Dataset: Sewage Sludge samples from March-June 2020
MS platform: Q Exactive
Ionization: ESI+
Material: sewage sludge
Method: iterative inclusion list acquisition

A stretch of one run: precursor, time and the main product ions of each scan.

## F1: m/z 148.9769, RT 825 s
121.029 (999);
131.068 (356);
121.966 (240);
106.037 (230);
65.040 (192);
134.055 (192);
125.961 (173);
121.084 (161);
121.038 (148)

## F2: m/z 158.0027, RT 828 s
125.003 (999);
97.008 (346);
106.992 (136);
122.105 (35)

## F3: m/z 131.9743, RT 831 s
86.097 (999);
90.904 (470);
122.019 (228);
121.966 (144);
126.925 (126);
62.930 (112);
99.004 (101);
108.959 (58);
97.010 (50);
72.938 (50);
51.935 (46)

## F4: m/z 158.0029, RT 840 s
125.003 (999);
97.008 (353);
106.992 (121)

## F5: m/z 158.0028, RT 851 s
125.003 (999);
97.008 (324);
106.992 (140)

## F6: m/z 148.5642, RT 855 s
87.092 (999);
121.029 (701);
92.010 (201);
130.029 (191);
121.038 (181);
121.966 (152);
77.100 (129);
143.927 (127);
121.065 (124);
66.974 (107);
50.080 (85)

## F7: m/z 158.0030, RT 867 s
125.003 (999);
97.008 (392);
106.992 (150)

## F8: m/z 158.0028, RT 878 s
125.003 (999);
97.008 (336);
106.992 (142);
114.930 (30)

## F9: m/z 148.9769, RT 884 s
105.034 (999);
121.029 (451);
65.040 (80);
148.977 (72);
95.050 (65);
125.961 (65);
114.965 (61);
90.018 (60);
121.039 (58)

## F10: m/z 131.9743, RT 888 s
86.097 (999);
90.904 (474);
122.019 (227);
62.930 (208);
121.966 (192);
97.010 (152);
126.925 (137);
99.004 (134);
108.914 (104);
88.005 (65);
86.010 (60);
63.979 (57);
54.021 (48)

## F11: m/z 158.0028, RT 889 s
125.003 (999);
97.008 (356);
106.992 (128);
75.891 (31)

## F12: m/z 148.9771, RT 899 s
121.029 (999);
65.039 (339);
105.034 (284);
121.038 (167);
93.070 (150)

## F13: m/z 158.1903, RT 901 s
158.190 (999);
125.003 (992);
97.008 (347);
106.992 (168);
146.961 (69);
57.071 (54);
92.011 (49);
55.935 (48)

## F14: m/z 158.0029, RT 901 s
125.003 (999);
97.008 (304);
106.992 (156);
57.071 (35);
132.157 (33);
75.999 (31);
107.887 (31);
136.895 (31)

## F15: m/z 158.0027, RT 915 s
125.003 (999);
97.008 (287);
106.992 (155)

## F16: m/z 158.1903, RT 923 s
125.003 (999);
158.190 (418);
97.008 (307);
106.992 (120);
128.951 (87);
146.962 (77);
92.011 (68);
153.955 (53);
55.935 (42);
73.064 (36)

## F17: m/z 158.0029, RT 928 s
125.003 (999);
97.008 (330);
106.992 (147)

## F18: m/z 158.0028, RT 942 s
125.003 (999);
97.008 (345);
106.992 (155)

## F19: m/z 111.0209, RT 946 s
111.021 (999);
97.010 (787);
78.995 (660);
88.005 (408);
69.071 (196);
55.055 (145);
106.015 (136);
69.935 (85);
87.005 (64);
106.005 (63);
75.892 (62);
78.043 (58);
83.022 (58)

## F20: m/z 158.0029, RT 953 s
125.003 (999);
97.008 (333);
106.992 (201);
75.876 (37)

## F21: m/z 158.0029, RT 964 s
125.003 (999);
97.008 (381);
106.992 (157)

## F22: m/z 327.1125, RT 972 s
57.071 (999);
127.112 (275);
131.987 (200);
109.102 (142);
55.935 (100);
142.007 (85);
201.993 (80);
207.032 (73);
72.938 (72);
90.948 (56);
105.935 (54);
177.902 (48)

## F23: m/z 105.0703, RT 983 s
105.070 (999);
79.055 (155);
103.055 (104);
95.050 (85);
62.988 (7)

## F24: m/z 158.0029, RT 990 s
125.003 (999);
97.008 (363);
106.992 (168);
92.012 (48);
115.114 (33)

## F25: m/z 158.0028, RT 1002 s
125.003 (999);
97.008 (308);
106.992 (166);
158.004 (37)

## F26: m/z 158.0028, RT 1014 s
125.003 (999);
97.008 (390);
106.992 (148)

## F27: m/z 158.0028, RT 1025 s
125.003 (999);
97.008 (384);
106.992 (174);
78.998 (52)

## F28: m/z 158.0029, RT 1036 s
125.003 (999);
97.008 (349);
106.992 (152);
106.128 (31)

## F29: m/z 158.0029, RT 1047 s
125.003 (999);
97.008 (359);
106.992 (153);
75.929 (31)

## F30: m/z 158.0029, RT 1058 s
125.003 (999);
97.008 (325);
106.992 (130);
121.143 (30)

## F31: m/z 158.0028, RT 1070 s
125.003 (999);
97.008 (349);
106.992 (141);
143.013 (39);
109.026 (33)

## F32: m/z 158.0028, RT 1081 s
125.003 (999);
97.008 (402);
106.992 (96);
78.998 (37)

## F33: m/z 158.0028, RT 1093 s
125.003 (999);
97.008 (333);
106.992 (117);
92.010 (42)

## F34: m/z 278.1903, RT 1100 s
278.190 (999);
249.151 (155);
234.127 (105);
201.151 (14);
200.143 (9);
186.128 (8);
248.143 (7);
249.178 (7);
249.125 (6)

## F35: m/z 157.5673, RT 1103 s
125.003 (999);
97.008 (348);
106.992 (161)

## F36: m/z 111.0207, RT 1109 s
97.010 (999);
111.021 (594);
88.005 (534);
78.995 (368);
106.015 (212);
55.055 (102);
83.050 (69);
69.071 (68);
87.005 (64)

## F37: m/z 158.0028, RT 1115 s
125.003 (999);
97.008 (336);
106.992 (116)

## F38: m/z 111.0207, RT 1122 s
97.010 (999);
111.021 (648);
88.005 (504);
78.995 (423);
106.015 (246);
55.055 (79);
55.019 (54);
75.101 (44)

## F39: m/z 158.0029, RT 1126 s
125.003 (999);
97.008 (279);
106.992 (134);
92.008 (34);
146.835 (32)

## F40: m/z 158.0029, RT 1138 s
125.003 (999);
97.008 (351);
106.992 (162);
99.025 (39);
64.018 (32)

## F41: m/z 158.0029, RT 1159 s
125.003 (999);
97.008 (349);
106.992 (160);
143.013 (47)

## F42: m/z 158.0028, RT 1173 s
125.003 (999);
97.008 (289);
106.992 (112)

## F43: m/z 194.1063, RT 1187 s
135.044 (999);
149.060 (262);
167.968 (235);
188.924 (218);
58.066 (154);
152.143 (118);
133.927 (115);
164.831 (103);
101.986 (90)

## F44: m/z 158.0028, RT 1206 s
125.003 (999);
97.008 (277);
106.992 (139)

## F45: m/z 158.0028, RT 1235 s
125.003 (999);
97.008 (358);
106.992 (149);
152.997 (33);
73.979 (31)

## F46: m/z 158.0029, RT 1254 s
125.003 (999);
97.008 (460);
106.992 (150);
115.875 (41);
101.958 (37);
147.864 (36)

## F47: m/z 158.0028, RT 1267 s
125.003 (999);
97.008 (374);
106.992 (189);
112.086 (35)

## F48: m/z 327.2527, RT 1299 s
57.071 (999);
327.254 (332);
127.112 (235);
210.197 (63);
67.055 (53)

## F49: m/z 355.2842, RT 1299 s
179.034 (999);
197.044 (390);
57.071 (181);
299.091 (135);
355.284 (115);
71.086 (58);
127.111 (54);
235.098 (50);
109.101 (37);
244.076 (35);
67.055 (34);
193.051 (34);
95.086 (33)

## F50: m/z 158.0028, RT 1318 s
125.003 (999);
97.008 (390);
106.992 (230);
109.953 (44);
50.081 (33)

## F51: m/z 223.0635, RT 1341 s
223.064 (999);
116.565 (124);
64.949 (93);
53.820 (75)

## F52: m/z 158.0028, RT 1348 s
125.003 (999);
97.008 (344);
106.992 (153);
104.014 (38);
130.009 (36)

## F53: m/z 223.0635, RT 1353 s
223.064 (999);
170.710 (555);
112.377 (503);
137.340 (457);
123.795 (449);
57.009 (391);
75.849 (389);
53.240 (373);
87.214 (370);
60.514 (365);
61.772 (363);
55.693 (361);
60.450 (334)

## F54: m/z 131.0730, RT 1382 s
131.073 (999);
125.961 (342);
71.930 (145);
107.951 (124);
97.010 (106);
90.948 (38);
75.891 (37);
87.004 (36);
88.005 (36);
89.940 (35);
88.076 (32);
61.989 (27)

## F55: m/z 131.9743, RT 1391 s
86.097 (999);
117.058 (897);
90.904 (743);
122.020 (561);
121.966 (464);
97.010 (442);
62.930 (395);
99.004 (299);
126.925 (236);
100.025 (225);
55.935 (135);
98.007 (132);
69.071 (127);
88.005 (117);
122.896 (102);
79.870 (97)

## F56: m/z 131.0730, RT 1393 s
131.073 (999);
97.010 (667);
125.961 (648);
87.005 (230);
106.015 (220);
71.930 (217);
107.951 (162);
88.005 (136);
96.010 (115);
113.964 (92);
90.948 (82);
115.964 (76);
93.037 (72);
72.938 (64)

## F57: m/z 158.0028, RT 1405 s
125.003 (999);
102.092 (763);
97.008 (383);
106.992 (185);
57.071 (165);
113.011 (50);
122.991 (47);
116.107 (45);
61.020 (40)

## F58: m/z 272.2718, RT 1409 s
241.235 (999);
255.251 (113);
240.232 (101);
184.178 (36);
72.082 (32);
57.071 (30)

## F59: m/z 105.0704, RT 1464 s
105.070 (999);
95.050 (113);
79.055 (105);
82.029 (46)

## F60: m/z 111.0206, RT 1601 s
97.010 (999);
111.021 (520);
88.005 (363);
78.995 (323);
106.015 (257);
69.071 (77);
87.005 (76);
69.935 (61);
55.055 (60);
88.047 (48);
96.010 (41);
59.916 (40)

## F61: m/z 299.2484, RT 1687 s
268.263 (999);
282.279 (135);
72.082 (42);
57.071 (38);
71.086 (38);
95.086 (31)

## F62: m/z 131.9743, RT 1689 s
97.010 (999);
90.904 (851);
86.097 (631);
88.005 (481);
98.008 (480);
121.966 (313);
62.930 (275);
122.019 (242);
115.964 (193);
126.925 (171);
89.003 (128);
106.015 (125);
108.914 (121);
100.025 (100);
99.004 (96);
118.035 (74);
55.935 (65);
79.000 (62)

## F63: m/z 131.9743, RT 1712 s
97.010 (999);
90.904 (659);
86.097 (600);
88.005 (343);
98.008 (320);
62.930 (298);
121.966 (298);
126.924 (290);
122.020 (216);
89.003 (173);
106.015 (162);
100.025 (150);
108.914 (148);
115.964 (148);
118.035 (83);
99.004 (75);
55.935 (58);
131.974 (56)

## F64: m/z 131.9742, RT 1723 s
90.904 (999);
86.097 (753);
97.010 (554);
121.966 (416);
62.930 (393);
122.019 (303);
126.924 (289);
88.005 (233);
98.008 (187);
100.025 (146);
115.965 (129);
118.035 (116);
107.013 (114);
108.914 (106);
99.004 (95);
89.002 (92);
106.015 (76);
60.045 (64)

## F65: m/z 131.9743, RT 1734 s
90.904 (999);
86.097 (639);
97.010 (458);
121.966 (370);
62.930 (323);
126.925 (256);
122.020 (202);
88.005 (155);
98.008 (153);
118.035 (117);
106.015 (114);
108.914 (111);
89.003 (101);
100.025 (94);
99.004 (73);
115.964 (68);
72.938 (50);
85.907 (49)

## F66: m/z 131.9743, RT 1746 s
90.904 (999);
97.010 (571);
86.097 (553);
121.966 (381);
62.930 (336);
126.924 (273);
98.008 (218);
88.004 (216);
122.019 (200);
108.914 (198);
115.964 (135);
99.003 (128);
100.025 (113);
106.015 (88);
131.975 (53);
126.961 (52);
118.035 (50);
89.003 (50)

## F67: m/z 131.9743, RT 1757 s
90.904 (999);
97.010 (962);
86.097 (928);
121.966 (552);
62.930 (528);
122.019 (318);
88.005 (287);
106.015 (266);
126.925 (248);
98.008 (217);
108.915 (206);
100.025 (196);
89.003 (128);
99.004 (105);
90.948 (100);
116.972 (97);
60.045 (92);
72.938 (86)

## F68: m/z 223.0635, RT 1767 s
223.063 (999);
65.546 (178);
101.506 (175);
60.763 (166);
121.853 (162)

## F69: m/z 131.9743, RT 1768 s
90.904 (999);
86.097 (618);
97.010 (494);
121.966 (338);
62.930 (325);
88.005 (318);
126.924 (297);
98.008 (255);
108.914 (203);
122.019 (171);
115.964 (148);
106.015 (130);
89.002 (98);
100.025 (93);
118.035 (88);
108.959 (60);
55.935 (59);
72.938 (55)

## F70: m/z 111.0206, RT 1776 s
97.010 (999);
88.005 (402);
111.021 (217);
106.015 (184);
78.995 (133);
87.005 (71);
55.055 (53)

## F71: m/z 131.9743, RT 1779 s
90.904 (999);
97.010 (786);
86.097 (705);
121.966 (536);
62.930 (437);
126.924 (377);
88.005 (329);
98.008 (319);
108.914 (219);
122.019 (169);
106.015 (163);
89.003 (126);
100.025 (124);
118.035 (110);
99.004 (102);
115.965 (92);
55.935 (75);
107.013 (59)

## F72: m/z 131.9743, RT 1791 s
90.904 (999);
97.010 (446);
86.097 (329);
126.924 (289);
121.966 (224);
108.914 (189);
62.930 (179);
88.005 (165);
98.008 (127);
106.015 (93);
115.965 (83);
89.003 (67);
122.019 (65);
100.025 (63);
118.035 (55);
131.974 (40);
117.960 (38);
92.012 (38)

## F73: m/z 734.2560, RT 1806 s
391.035 (999);
89.060 (794);
717.228 (468);
133.086 (385);
734.253 (366);
435.060 (249);
479.089 (180);
409.047 (175);
177.112 (98);
188.204 (66);
184.835 (65);
570.076 (63);
636.463 (62);
273.263 (61);
143.084 (60);
151.969 (57);
92.913 (56);
682.798 (54)

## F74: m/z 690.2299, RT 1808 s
391.036 (999);
89.060 (810);
673.200 (670);
133.086 (432);
690.224 (186);
435.063 (166);
177.112 (155);
479.085 (131);
682.858 (76);
618.856 (64);
483.935 (62);
92.009 (62);
409.046 (60);
224.057 (59);
116.854 (54);
136.851 (52);
92.014 (52);
164.137 (50)
